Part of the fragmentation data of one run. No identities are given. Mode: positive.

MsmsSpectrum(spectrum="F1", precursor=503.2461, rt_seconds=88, mass=[503.241, 501.273, 486.232, 483.255, 469.206, 444.257, 414.245, 372.150, 355.119, 344.181, 338.097, 330.194, 296.090, 286.177, 279.135, 261.142, 253.128, 244.129, 244.098, 243.108, 230.118, 227.098, 226.083, 215.144, 215.112, 209.057, 198.075, 187.109, 181.062, 171.111, 167.047, 132.103, 132.077, 129.100, 129.066, 87.057], int=[100, 20, 16, 7, 8, 7, 8, 38, 9, 18, 9, 7, 7, 7, 7, 11, 7, 52, 24, 92, 8, 12, 11, 10, 7, 9, 7, 44, 8, 7, 9, 6, 13, 9, 7, 7])

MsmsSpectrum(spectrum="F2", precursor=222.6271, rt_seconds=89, mass=[221.109, 221.078, 213.163, 213.081, 212.138, 211.141, 204.976, 204.075, 201.122, 199.104, 198.123, 196.136, 185.163, 184.155, 184.086, 183.151, 181.100, 179.134, 178.130, 175.137, 174.134, 173.129, 170.135, 167.125, 166.123, 148.032, 147.076, 130.050, 129.086, 128.115, 124.044, 115.089, 101.013, 86.080, 84.044, 84.026], int=[6, 6, 24, 6, 7, 8, 5, 5, 32, 19, 5, 13, 12, 5, 6, 8, 7, 5, 5, 6, 10, 100, 5, 8, 16, 9, 18, 72, 5, 6, 7, 29, 6, 8, 24, 7])

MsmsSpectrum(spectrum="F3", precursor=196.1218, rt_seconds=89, mass=[180.104, 175.135, 169.132, 154.078, 152.124, 149.110, 138.133, 133.077, 131.087, 130.089, 129.105, 121.088, 120.084, 116.068, 112.098, 103.056, 101.113, 98.986], int=[17, 23, 26, 17, 16, 19, 12, 11, 15, 26, 26, 24, 100, 21, 7, 4, 28, 14])

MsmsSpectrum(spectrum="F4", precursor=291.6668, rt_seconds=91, mass=[290.122, 283.153, 282.178, 272.137, 272.116, 265.134, 262.167, 261.094, 260.131, 259.107, 247.150, 245.142, 244.169, 244.130, 240.161, 240.123, 240.093, 232.145, 221.143, 219.155, 219.004, 215.143, 213.092, 205.069, 204.122, 201.103, 187.108, 180.077, 177.099, 160.071, 129.103, 129.056, 120.076, 118.081, 112.076, 105.067], int=[25, 26, 23, 21, 29, 23, 22, 23, 29, 21, 30, 43, 39, 72, 21, 31, 65, 27, 47, 39, 22, 100, 30, 21, 21, 33, 22, 24, 27, 26, 60, 24, 36, 29, 22, 21])

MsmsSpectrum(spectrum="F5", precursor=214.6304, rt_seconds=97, mass=[213.127, 213.087, 199.113, 199.084, 198.122, 189.069, 185.129, 183.150, 182.119, 181.100, 177.104, 173.096, 172.104, 169.140, 167.083, 166.125, 159.094, 158.135, 157.136, 157.105, 146.061, 142.063, 136.075, 131.081, 131.058, 130.051, 125.077, 123.082, 117.069, 115.088, 102.047, 84.073, 84.044], int=[13, 5, 11, 6, 4, 6, 34, 10, 6, 5, 4, 5, 5, 4, 4, 15, 7, 8, 23, 6, 6, 6, 7, 7, 6, 100, 5, 5, 5, 32, 5, 6, 38])

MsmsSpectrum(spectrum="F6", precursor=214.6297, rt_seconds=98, mass=[213.121, 205.093, 205.062, 186.131, 185.128, 183.145, 180.088, 169.129, 168.104, 166.124, 166.091, 159.095, 158.152, 157.135, 147.078, 132.056, 130.050, 129.067, 127.851, 116.087, 116.071, 115.088, 110.063, 104.061, 102.081, 102.049, 84.043], int=[13, 3, 3, 4, 44, 6, 3, 3, 5, 7, 3, 6, 4, 28, 10, 4, 100, 6, 4, 5, 3, 23, 4, 3, 5, 3, 15])

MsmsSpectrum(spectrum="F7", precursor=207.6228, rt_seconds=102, mass=[206.115, 206.093, 206.070, 198.124, 193.141, 190.123, 190.031, 189.075, 181.096, 174.095, 172.121, 171.118, 166.121, 148.080, 147.062, 143.117, 143.084, 131.050, 130.051, 121.076, 115.089, 115.063, 110.071, 105.045, 102.044, 101.074, 84.047], int=[10, 9, 7, 11, 9, 10, 10, 19, 6, 8, 9, 46, 7, 9, 12, 20, 16, 10, 100, 10, 45, 11, 11, 12, 10, 10, 39])

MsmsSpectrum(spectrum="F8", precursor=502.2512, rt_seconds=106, mass=[502.251, 500.276, 484.246, 414.231, 385.173, 345.186, 344.180, 331.163, 326.170, 316.149, 301.150, 298.144, 286.180, 245.114, 244.130, 229.118, 227.102, 217.084, 199.108, 199.073, 188.110, 187.108], int=[69, 7, 7, 3, 7, 12, 91, 12, 3, 6, 4, 7, 4, 3, 22, 10, 27, 7, 20, 6, 11, 100])

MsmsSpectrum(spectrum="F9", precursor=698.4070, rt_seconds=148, mass=[698.405, 696.405, 695.408, 695.370, 648.268, 642.331, 529.207, 528.297, 482.297, 472.237, 416.216, 415.217, 411.262, 385.244, 383.230, 361.199, 360.196, 318.163, 314.173, 313.194, 312.192, 300.160, 294.181, 284.126, 268.167, 245.122, 244.165, 244.129, 243.138, 229.155, 227.107, 226.125, 217.119, 211.145, 186.086, 183.148], int=[100, 9, 9, 13, 11, 12, 10, 45, 35, 17, 15, 76, 9, 9, 11, 10, 20, 28, 12, 9, 54, 9, 19, 29, 15, 12, 25, 20, 10, 13, 10, 15, 34, 39, 13, 19])

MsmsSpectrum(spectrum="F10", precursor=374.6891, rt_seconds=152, mass=[357.224, 342.187, 341.218, 341.161, 340.133, 261.156, 261.091, 246.168, 246.142, 245.156, 245.128, 244.171, 243.141, 243.088, 242.142, 234.108, 233.180, 233.106, 227.157, 226.159, 217.144, 216.096, 215.148, 215.092, 199.174, 197.137, 192.093, 185.100, 168.087, 167.089, 132.102, 129.104, 116.075, 104.061, 102.063, 86.101], int=[8, 6, 6, 11, 18, 16, 19, 10, 6, 23, 12, 100, 81, 18, 7, 8, 7, 34, 11, 11, 30, 7, 19, 24, 6, 10, 7, 34, 9, 76, 11, 7, 48, 7, 8, 8])

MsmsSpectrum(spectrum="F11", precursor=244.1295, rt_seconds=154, mass=[244.133, 242.189, 234.126, 230.127, 229.149, 224.173, 215.138, 215.116, 197.122, 166.083, 147.073, 130.048, 115.093], int=[100, 7, 9, 6, 11, 10, 10, 9, 12, 12, 30, 8, 8])

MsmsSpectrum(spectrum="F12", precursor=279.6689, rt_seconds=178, mass=[264.145, 263.144, 252.103, 233.168, 203.037, 201.123, 200.150, 199.146, 199.107, 198.119, 197.129, 196.115, 195.110, 183.136, 182.114, 180.101, 179.114, 173.102, 172.149, 171.150, 169.138, 167.093, 166.090, 148.076, 144.082, 133.051, 126.064, 122.085, 121.085, 120.082, 120.061, 116.072, 115.089, 91.049, 86.099, 86.089], int=[9, 41, 5, 4, 4, 6, 6, 83, 4, 4, 10, 7, 10, 13, 15, 9, 5, 4, 4, 93, 12, 18, 87, 4, 5, 4, 8, 4, 17, 100, 11, 6, 7, 6, 5, 4])

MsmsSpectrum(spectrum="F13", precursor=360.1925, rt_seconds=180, mass=[360.189, 358.209, 350.133, 343.193, 314.214, 314.146, 286.183, 264.142, 263.144, 262.206, 247.138, 247.113, 245.134, 230.084, 229.155, 227.176, 226.128, 217.132, 215.119, 202.083, 200.186, 199.165, 183.151, 182.048, 177.101, 167.095, 165.053, 158.119, 147.074, 136.076, 132.103, 129.103, 122.086, 116.060, 115.092, 102.056], int=[87, 32, 11, 16, 13, 19, 14, 15, 100, 12, 14, 13, 19, 15, 12, 46, 15, 18, 11, 13, 12, 18, 39, 14, 13, 20, 14, 14, 14, 22, 16, 16, 14, 14, 12, 20])

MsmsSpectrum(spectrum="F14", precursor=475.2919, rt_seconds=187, mass=[475.290, 473.279, 376.222, 360.231, 358.210, 279.167, 263.142, 246.136, 245.186, 245.133, 245.104, 244.130, 244.107, 231.169, 230.160, 230.125, 229.156, 229.107, 219.153, 218.136, 217.134, 215.144, 212.149, 211.142, 201.113, 197.127, 184.155, 183.151, 169.133, 120.079, 116.069], int=[80, 42, 10, 5, 7, 4, 14, 5, 3, 5, 4, 8, 3, 5, 11, 7, 100, 3, 7, 3, 13, 6, 3, 3, 4, 7, 4, 17, 6, 3, 3])

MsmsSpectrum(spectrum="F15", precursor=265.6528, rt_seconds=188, mass=[263.148, 262.134, 261.140, 258.135, 257.146, 256.145, 249.153, 247.125, 246.127, 236.177, 229.148, 224.066, 218.134, 217.134, 199.128, 198.204, 182.057, 170.116, 164.104, 156.095, 155.084, 155.054, 149.060, 132.104, 130.068, 127.087, 127.057, 121.091, 120.081, 115.087], int=[28, 14, 37, 19, 22, 72, 12, 15, 8, 9, 8, 8, 42, 89, 19, 17, 26, 10, 22, 5, 100, 24, 12, 38, 14, 38, 24, 24, 36, 39])

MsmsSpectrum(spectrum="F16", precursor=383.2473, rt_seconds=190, mass=[338.208, 326.243, 310.212, 308.228, 245.133, 244.130, 227.103, 214.163, 213.160, 211.144, 197.129, 185.165, 183.147, 169.134, 147.077, 130.051, 86.097], int=[4, 8, 11, 4, 13, 100, 8, 4, 33, 12, 5, 34, 3, 11, 13, 6, 5])

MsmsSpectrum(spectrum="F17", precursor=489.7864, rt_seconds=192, mass=[488.253, 454.254, 453.240, 425.250, 408.227, 341.163, 340.164, 328.217, 327.211, 326.208, 284.128, 263.136, 244.133, 230.161, 229.156, 227.120, 226.121, 226.087, 201.122, 198.122, 174.134, 173.129, 116.074, 86.096], int=[3, 4, 18, 4, 3, 5, 21, 3, 22, 100, 3, 3, 4, 9, 72, 5, 26, 3, 20, 5, 5, 25, 9, 3])

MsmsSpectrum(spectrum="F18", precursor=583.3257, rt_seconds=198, mass=[580.298, 534.223, 475.771, 448.283, 440.154, 399.200, 377.213, 361.189, 346.111, 326.209, 326.160, 309.100, 297.172, 288.115, 263.136, 261.144, 256.139, 256.122, 252.133, 251.154, 246.130, 245.118, 245.081, 244.128, 231.101, 230.164, 230.116, 229.158, 211.145, 203.100, 185.097, 183.154, 171.077, 116.071, 110.071, 104.060], int=[23, 14, 14, 15, 15, 14, 17, 16, 16, 30, 15, 18, 14, 16, 49, 14, 14, 17, 27, 27, 15, 43, 17, 30, 18, 27, 42, 65, 14, 29, 20, 24, 15, 100, 33, 22])

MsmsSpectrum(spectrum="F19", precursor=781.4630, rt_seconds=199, mass=[781.453, 779.336, 557.199, 530.305, 529.280, 465.263, 441.259, 440.259, 440.221, 391.182, 375.212, 365.215, 330.151, 329.188, 326.210, 326.178, 315.164, 314.212, 300.159, 298.141, 295.131, 293.119, 276.143, 249.123, 245.126, 244.132, 230.116, 229.154, 216.138, 215.142, 211.144, 203.100, 201.126, 195.101, 187.109, 183.151], int=[26, 26, 27, 34, 27, 27, 27, 53, 29, 28, 27, 29, 31, 27, 53, 58, 29, 27, 27, 27, 33, 28, 27, 40, 59, 35, 100, 75, 26, 34, 34, 29, 50, 37, 48, 62])

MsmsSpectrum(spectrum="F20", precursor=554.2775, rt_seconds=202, mass=[497.265, 439.333, 399.209, 376.188, 365.211, 360.193, 338.226, 337.223, 329.170, 326.210, 310.085, 264.141, 263.140, 254.152, 252.131, 246.137, 245.130, 244.089, 240.172, 236.146, 235.142, 233.129, 231.114, 230.114, 229.155, 218.138, 217.135, 215.134, 213.087, 211.144, 183.150, 169.134, 136.075, 116.071, 116.051, 115.089], int=[4, 4, 4, 10, 7, 5, 6, 13, 4, 16, 4, 4, 12, 4, 8, 4, 8, 4, 5, 4, 9, 10, 23, 100, 19, 5, 15, 9, 14, 7, 14, 3, 14, 22, 3, 4])

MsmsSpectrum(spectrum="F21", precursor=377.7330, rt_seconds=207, mass=[376.228, 376.176, 374.188, 358.184, 344.175, 342.222, 330.124, 326.140, 294.203, 290.143, 284.122, 283.185, 282.191, 281.193, 266.153, 265.156, 264.146, 263.142, 249.171, 244.124, 233.093, 229.154, 225.171, 223.145, 220.133, 199.110, 197.125, 195.093, 183.149, 183.115, 180.072, 148.117, 126.054, 120.079, 116.073, 102.056], int=[14, 10, 8, 9, 10, 10, 12, 9, 9, 14, 13, 11, 25, 12, 11, 8, 11, 27, 8, 9, 9, 100, 11, 9, 11, 9, 25, 8, 9, 14, 15, 11, 9, 13, 33, 12])

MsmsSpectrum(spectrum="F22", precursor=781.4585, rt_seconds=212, mass=[781.454, 583.313, 484.287, 455.271, 454.220, 438.153, 362.083, 360.143, 345.193, 344.184, 337.225, 326.205, 312.200, 311.097, 298.220, 296.170, 286.169, 263.144, 263.126, 253.112, 245.130, 244.174, 244.127, 230.159, 230.114, 229.153, 226.117, 217.130, 215.139, 213.125, 211.146, 205.126, 203.129, 183.150, 147.080, 116.072], int=[36, 60, 25, 22, 22, 28, 23, 24, 23, 59, 26, 44, 22, 28, 22, 32, 24, 28, 23, 30, 33, 29, 100, 22, 67, 70, 33, 31, 23, 35, 31, 28, 24, 38, 22, 32])

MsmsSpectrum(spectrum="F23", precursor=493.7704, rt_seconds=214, mass=[491.231, 481.273, 480.290, 408.179, 400.209, 399.201, 383.225, 377.174, 365.217, 360.194, 337.221, 264.139, 263.141, 263.074, 261.122, 252.136, 247.141, 245.131, 240.178, 239.132, 236.152, 235.146, 233.130, 230.162, 229.155, 218.143, 217.137, 217.074, 212.102, 199.142, 183.148, 171.145, 155.084, 136.078, 132.103, 116.071], int=[4, 4, 10, 4, 6, 13, 16, 6, 10, 7, 25, 13, 23, 4, 10, 13, 4, 23, 8, 5, 9, 41, 7, 10, 36, 6, 9, 4, 8, 6, 13, 15, 8, 14, 4, 100])

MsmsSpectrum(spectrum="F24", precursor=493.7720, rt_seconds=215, mass=[492.254, 491.238, 399.203, 384.235, 383.228, 380.199, 366.213, 365.216, 362.208, 337.223, 317.189, 302.152, 287.178, 286.181, 263.139, 261.124, 252.137, 247.152, 246.126, 245.127, 236.148, 235.147, 229.154, 217.134, 213.163, 199.146, 197.135, 185.165, 183.152, 171.150, 155.082, 136.075, 127.089, 118.076, 117.074, 116.071], int=[5, 5, 20, 6, 18, 5, 5, 10, 9, 12, 5, 6, 5, 9, 24, 8, 9, 6, 6, 17, 6, 32, 43, 19, 6, 16, 5, 7, 16, 11, 11, 8, 5, 5, 7, 100])

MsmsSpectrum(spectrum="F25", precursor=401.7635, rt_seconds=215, mass=[377.210, 376.201, 376.172, 365.241, 364.242, 362.188, 362.117, 331.095, 319.223, 310.216, 294.201, 289.195, 261.139, 251.151, 249.102, 244.132, 234.128, 230.161, 229.157, 224.157, 223.154, 222.093, 216.146, 211.144, 207.089, 195.029, 187.092, 184.112, 183.150, 178.132, 177.086, 169.131, 166.087, 166.062, 143.120, 132.101], int=[5, 10, 5, 9, 16, 5, 4, 4, 4, 4, 5, 4, 7, 58, 17, 7, 17, 18, 100, 5, 10, 4, 5, 7, 5, 4, 4, 4, 10, 8, 4, 7, 8, 17, 4, 4])

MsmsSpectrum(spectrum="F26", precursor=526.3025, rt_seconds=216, mass=[526.302, 524.298, 426.238, 413.217, 409.259, 396.231, 395.229, 349.190, 313.170, 312.172, 284.174, 278.158, 268.145, 267.150, 263.143, 255.138, 245.135, 244.119, 235.147, 230.155, 230.116, 229.157, 227.155, 217.134, 216.144, 215.137, 211.143, 199.081, 197.129, 181.096, 172.096, 171.090, 167.077, 159.095, 158.083, 120.082], int=[100, 3, 2, 12, 3, 8, 23, 3, 4, 25, 7, 2, 3, 4, 3, 4, 3, 3, 3, 4, 5, 27, 15, 3, 5, 27, 3, 3, 2, 2, 3, 12, 2, 2, 4, 2])

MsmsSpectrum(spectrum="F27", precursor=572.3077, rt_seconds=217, mass=[572.301, 474.278, 473.273, 455.270, 441.209, 376.223, 360.196, 345.158, 344.167, 343.160, 340.164, 337.215, 316.163, 312.190, 305.146, 277.152, 251.149, 245.124, 244.124, 231.117, 230.159, 230.116, 229.155, 227.174, 227.102, 217.135, 215.140, 213.079, 212.139, 211.151, 199.144, 197.092, 183.153, 183.129, 120.083, 116.069], int=[12, 4, 6, 4, 4, 4, 4, 6, 20, 5, 4, 7, 12, 4, 5, 4, 5, 9, 8, 9, 24, 26, 100, 4, 5, 11, 4, 4, 4, 4, 6, 25, 5, 4, 10, 10])

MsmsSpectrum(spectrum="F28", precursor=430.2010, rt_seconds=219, mass=[396.185, 354.150, 342.183, 312.179, 308.171, 299.157, 299.102, 299.052, 298.182, 296.100, 285.137, 284.132, 282.086, 271.119, 267.184, 252.112, 244.134, 238.125, 233.138, 230.147, 229.155, 209.078, 202.051, 201.125, 195.120, 185.091, 183.145, 174.061, 167.063, 165.062, 158.085, 150.066, 136.099, 123.073, 116.067, 100.023], int=[15, 15, 12, 20, 32, 18, 35, 22, 15, 22, 18, 12, 13, 17, 11, 12, 12, 14, 11, 18, 100, 15, 22, 17, 12, 15, 14, 22, 11, 22, 19, 16, 12, 11, 12, 17])

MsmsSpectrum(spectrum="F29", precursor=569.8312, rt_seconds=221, mass=[555.321, 486.262, 472.297, 456.256, 455.272, 360.191, 359.205, 358.201, 355.164, 344.183, 342.180, 341.197, 340.183, 326.214, 284.117, 263.144, 246.125, 245.115, 243.136, 230.117, 229.156, 227.106, 217.135, 213.157, 201.121, 200.110, 199.142, 199.107, 197.129, 195.115, 185.164, 183.155, 172.148, 171.151, 120.069, 116.072], int=[11, 12, 11, 13, 22, 24, 21, 50, 11, 18, 23, 12, 13, 14, 12, 11, 22, 100, 13, 34, 70, 34, 23, 14, 12, 12, 31, 11, 15, 16, 20, 13, 11, 22, 12, 18])

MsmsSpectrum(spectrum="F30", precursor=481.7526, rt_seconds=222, mass=[480.212, 471.229, 436.155, 406.284, 387.235, 372.223, 366.255, 366.221, 352.213, 326.215, 322.180, 286.128, 279.114, 269.195, 264.129, 261.132, 254.143, 253.149, 252.152, 247.150, 245.127, 244.130, 243.131, 229.154, 227.101, 223.109, 217.136, 209.087, 193.119, 189.103, 183.143, 171.109, 166.057, 123.945, 120.083, 116.062], int=[17, 33, 22, 21, 22, 20, 18, 28, 18, 30, 23, 26, 20, 17, 22, 19, 19, 25, 21, 17, 69, 17, 18, 100, 44, 80, 22, 18, 17, 17, 31, 48, 21, 18, 100, 25])

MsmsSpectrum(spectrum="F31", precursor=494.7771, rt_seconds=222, mass=[493.219, 492.319, 482.295, 399.200, 398.293, 383.235, 360.197, 348.973, 337.227, 335.177, 326.163, 292.126, 281.112, 268.168, 263.140, 253.141, 251.147, 245.133, 238.092, 235.137, 229.155, 214.143, 211.135, 195.077, 188.114, 187.074, 183.149, 178.086, 171.109, 169.099, 136.077, 132.105, 131.075, 120.087, 118.087, 116.068], int=[37, 28, 46, 68, 20, 20, 41, 25, 33, 21, 24, 22, 33, 31, 24, 26, 48, 46, 26, 57, 100, 21, 32, 21, 23, 22, 44, 22, 28, 22, 59, 20, 23, 22, 70, 32])

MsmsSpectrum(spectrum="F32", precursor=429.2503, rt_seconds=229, mass=[429.250, 409.185, 330.180, 326.213, 317.141, 316.164, 313.196, 312.184, 312.147, 299.185, 299.104, 299.049, 298.175, 281.122, 269.184, 265.135, 264.068, 255.152, 250.165, 243.100, 238.104, 229.157, 228.134, 228.090, 227.155, 219.106, 216.137, 210.130, 200.134, 199.085, 194.081, 181.096, 171.090, 170.080, 157.079, 148.057], int=[91, 5, 8, 5, 5, 30, 6, 16, 5, 17, 6, 5, 100, 5, 5, 8, 6, 9, 6, 6, 7, 13, 6, 5, 35, 9, 6, 11, 5, 7, 6, 6, 20, 5, 8, 5])

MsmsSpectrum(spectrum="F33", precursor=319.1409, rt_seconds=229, mass=[319.140, 317.190, 310.210, 300.172, 286.115, 280.832, 278.137, 277.120, 244.134, 242.119, 232.123, 231.126, 231.104, 229.152, 223.103, 215.110, 206.127, 205.070, 188.098, 163.064, 161.107, 142.089], int=[100, 18, 12, 13, 11, 4, 10, 25, 11, 12, 13, 18, 15, 12, 8, 9, 8, 13, 16, 28, 12, 12])

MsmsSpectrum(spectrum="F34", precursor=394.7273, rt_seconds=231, mass=[378.204, 378.165, 351.197, 350.209, 327.144, 325.177, 318.143, 316.172, 309.188, 302.148, 289.192, 281.219, 280.141, 279.131, 270.159, 269.150, 259.114, 251.139, 249.122, 248.108, 244.099, 229.147, 224.140, 223.145, 201.125, 198.128, 194.116, 194.058, 182.116, 171.112, 169.141, 120.086, 116.073, 106.047, 101.068, 98.061], int=[17, 8, 7, 38, 9, 8, 7, 10, 6, 7, 9, 9, 9, 35, 12, 6, 7, 14, 6, 11, 7, 14, 14, 100, 7, 7, 22, 8, 7, 7, 7, 7, 15, 6, 8, 10])

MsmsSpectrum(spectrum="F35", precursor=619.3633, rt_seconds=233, mass=[585.329, 584.312, 583.322, 486.285, 472.295, 455.266, 453.206, 427.273, 409.297, 358.209, 355.168, 346.170, 345.180, 344.182, 343.189, 342.182, 331.979, 326.171, 313.228, 312.230, 247.131, 245.132, 244.133, 230.123, 229.157, 229.121, 227.103, 217.133, 214.160, 214.123, 213.158, 199.106, 185.167, 183.153, 118.086, 116.068], int=[8, 7, 21, 7, 9, 29, 6, 8, 6, 9, 8, 6, 15, 100, 7, 19, 6, 7, 18, 66, 21, 29, 7, 7, 33, 13, 31, 13, 13, 8, 65, 24, 62, 7, 15, 12])

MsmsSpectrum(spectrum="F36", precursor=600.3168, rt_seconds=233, mass=[598.346, 486.261, 485.260, 374.179, 373.176, 372.178, 361.210, 360.203, 344.180, 326.219, 326.187, 309.149, 276.127, 275.122, 273.142, 263.147, 251.159, 248.121, 247.126, 245.145, 245.116, 244.132, 241.175, 231.118, 230.163, 230.120, 229.161, 227.117, 211.150, 185.171, 183.156, 180.109, 179.065, 120.081, 116.071, 85.053], int=[12, 21, 69, 12, 18, 50, 14, 46, 9, 30, 11, 13, 9, 44, 10, 32, 15, 14, 97, 29, 9, 15, 12, 9, 9, 100, 75, 11, 34, 9, 37, 9, 12, 10, 30, 9])

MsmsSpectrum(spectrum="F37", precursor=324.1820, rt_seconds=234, mass=[324.179, 322.119, 297.109, 266.218, 244.119, 211.145, 206.145, 199.086, 194.079, 185.166, 180.115, 152.072, 130.054, 120.081, 114.058], int=[100, 13, 6, 13, 10, 8, 15, 11, 11, 16, 7, 8, 13, 12, 10])

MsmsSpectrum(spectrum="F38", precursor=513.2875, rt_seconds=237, mass=[510.242, 496.263, 493.236, 472.214, 427.309, 414.683, 384.134, 373.185, 360.187, 354.213, 353.155, 345.139, 342.175, 341.157, 306.145, 284.062, 283.187, 283.112, 266.094, 263.151, 261.135, 255.118, 255.083, 246.126, 245.118, 245.047, 244.122, 229.156, 227.109, 213.081, 211.154, 205.090, 199.141, 196.031, 195.108, 136.076], int=[15, 15, 22, 15, 14, 16, 16, 14, 15, 17, 19, 17, 15, 20, 16, 15, 15, 41, 18, 15, 17, 29, 23, 31, 100, 17, 17, 66, 25, 16, 15, 20, 21, 15, 21, 17])

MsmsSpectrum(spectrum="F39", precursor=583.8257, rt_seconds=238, mass=[582.325, 525.793, 455.261, 427.268, 376.736, 375.247, 360.190, 355.163, 345.176, 344.181, 342.185, 340.267, 338.212, 326.171, 308.201, 264.123, 263.138, 247.129, 245.120, 244.131, 241.155, 230.122, 229.154, 229.114, 227.108, 223.139, 216.078, 213.161, 209.093, 205.100, 199.107, 199.090, 195.114, 183.152, 116.076, 86.101], int=[9, 10, 15, 14, 9, 11, 18, 9, 31, 100, 35, 9, 15, 16, 10, 10, 22, 9, 18, 30, 44, 12, 54, 9, 19, 9, 9, 40, 12, 9, 27, 17, 21, 9, 10, 10])

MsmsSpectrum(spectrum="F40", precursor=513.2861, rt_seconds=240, mass=[510.218, 503.197, 493.236, 467.258, 428.218, 415.219, 406.161, 397.212, 360.229, 344.193, 341.167, 319.203, 309.179, 299.163, 293.191, 284.126, 283.100, 269.119, 257.106, 255.218, 255.116, 251.124, 251.091, 245.112, 229.153, 227.113, 205.117, 200.143, 199.142, 184.072, 183.149, 177.104, 171.151, 169.143, 145.078, 120.081], int=[33, 43, 34, 27, 24, 37, 23, 26, 30, 25, 25, 25, 35, 22, 24, 23, 44, 24, 24, 23, 43, 30, 26, 90, 34, 38, 23, 25, 40, 27, 28, 24, 100, 33, 27, 26])

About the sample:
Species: Staphylococcus haemolyticus
Acquired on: maXis
Material: bacterial culture supernatant extract
Extract: methanol
Medium: Tryptic Soy Broth
Setting: healthy human skin isolate
Dataset: Staphylococcus healthy skin isolates
